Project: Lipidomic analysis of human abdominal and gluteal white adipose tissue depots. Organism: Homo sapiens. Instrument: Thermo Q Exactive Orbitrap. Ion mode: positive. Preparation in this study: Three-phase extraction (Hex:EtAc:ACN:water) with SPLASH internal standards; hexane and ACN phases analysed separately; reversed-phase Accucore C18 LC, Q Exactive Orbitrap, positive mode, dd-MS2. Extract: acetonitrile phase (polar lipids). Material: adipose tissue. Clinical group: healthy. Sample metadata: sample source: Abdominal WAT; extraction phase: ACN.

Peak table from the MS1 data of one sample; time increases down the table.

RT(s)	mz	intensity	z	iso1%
549	385.1550	6.5e4	-	-
549	378.9015	6.3e4	-	-
549	349.0609	6.0e4	-	-
549	337.2743	6.0e4	-	-
549	452.2349	5.7e4	-	-
549	689.4985	5.3e4	-	-
549	562.8188	5.2e4	-	-
549	520.3337	4.5e4	-	-
549	427.8475	4.2e4	-	-
551	498.9027	3.5e5	-	-
551	779.5406	2.2e5	-	-
551	443.8331	5.1e4	-	-
551	424.2035	4.5e4	-	-
554	738.5089	4.3e5	1	50
554	336.1295	9.0e4	-	-
554	864.7656	6.8e4	-	-
554	513.4203	6.4e4	-	-
557	880.5926	4.0e5	1	50
557	858.5274	3.4e5	1	66
557	880.5098	1.5e5	-	-
557	715.5765	1.5e5	-	-
557	261.1120	8.2e4	-	-
557	481.2853	4.9e4	-	-
560	822.6020	1.6e5	1	52
562	778.5374	5.2e5	-	-
562	766.5362	3.7e5	-	-
562	1067.5054	2.6e5	-	-
562	631.4925	2.6e5	-	-
562	854.5712	2.6e5	1	53
562	794.5711	2.2e5	1	53
562	740.5239	2.0e5	1	48
562	719.5714	1.9e5	-	-
562	955.7593	1.7e5	1	54
562	626.5370	1.5e5	-	-
562	714.5439	1.5e5	-	-
562	654.5687	1.0e5	-	-
562	752.6046	9.4e4	-	-
562	782.6110	9.2e4	-	-
562	255.1598	8.5e4	-	-
562	287.1492	5.3e4	-	-
565	558.4737	4.7e5	1	29
565	640.5885	3.4e5	1	43
565	383.3161	2.6e5	-	-
565	1016.5080	2.1e5	-	-
565	801.5857	1.5e5	1	74
565	941.7045	8.2e4	-	-
565	362.2909	7.0e4	-	-
565	257.1001	6.7e4	-	-
565	411.1730	6.0e4	-	-
567	592.4585	4.5e5	-	-
567	796.6310	2.1e5	1	52
567	714.5081	1.9e5	-	-
567	281.1749	7.1e4	-	-
567	476.3089	6.0e4	-	-
567	268.1996	6.0e4	-	-
567	516.3909	5.8e4	-	-
567	615.4888	5.3e4	-	-
567	475.3110	5.3e4	-	-
570	806.4932	2.9e5	1	48
570	585.3568	2.5e5	-	-
570	577.5202	1.4e5	-	-
570	433.3678	1.1e5	-	-
570	371.1019	7.2e4	-	-
570	453.8621	5.7e4	-	-
573	786.5431	2.8e5	1	55
573	590.5997	9.6e4	-	-
573	330.3371	6.5e4	-	-
576	834.5269	5.2e5	1	48
576	856.5091	2.6e5	-	-
576	716.5580	1.6e5	-	-
576	336.1292	8.8e4	-	-
576	285.2431	5.6e4	-	-
578	860.5423	1.5e5	-	-
578	675.4147	9.9e4	-	-
578	284.8704	6.1e4	-	-
578	692.8362	6.1e4	-	-
584	793.5933	4.1e5	-	-
584	862.6262	3.7e5	-	-
584	752.5593	2.6e5	-	-
584	521.9928	7.1e4	-	-
586	854.4901	3.6e5	1	40
586	603.5358	2.5e5	-	-
586	739.5975	2.5e5	-	-
586	922.4793	1.7e5	-	-
586	259.1332	8.0e4	-	-
586	299.2224	6.7e4	-	-
589	889.5287	5.0e5	1	57
589	861.5326	4.9e5	-	-
589	805.0532	4.6e5	-	-
589	898.5543	3.1e5	1	56
589	754.0624	3.0e5	-	-
589	940.5274	2.7e5	1	53
589	778.0629	2.5e5	-	-
589	828.6145	2.4e5	-	-
589	862.5070	2.1e5	-	-
589	846.5417	2.0e5	-	-
589	820.5832	2.0e5	-	-
589	817.5588	1.9e5	1	65
589	856.5826	1.7e5	-	-
589	755.0381	1.6e5	-	-
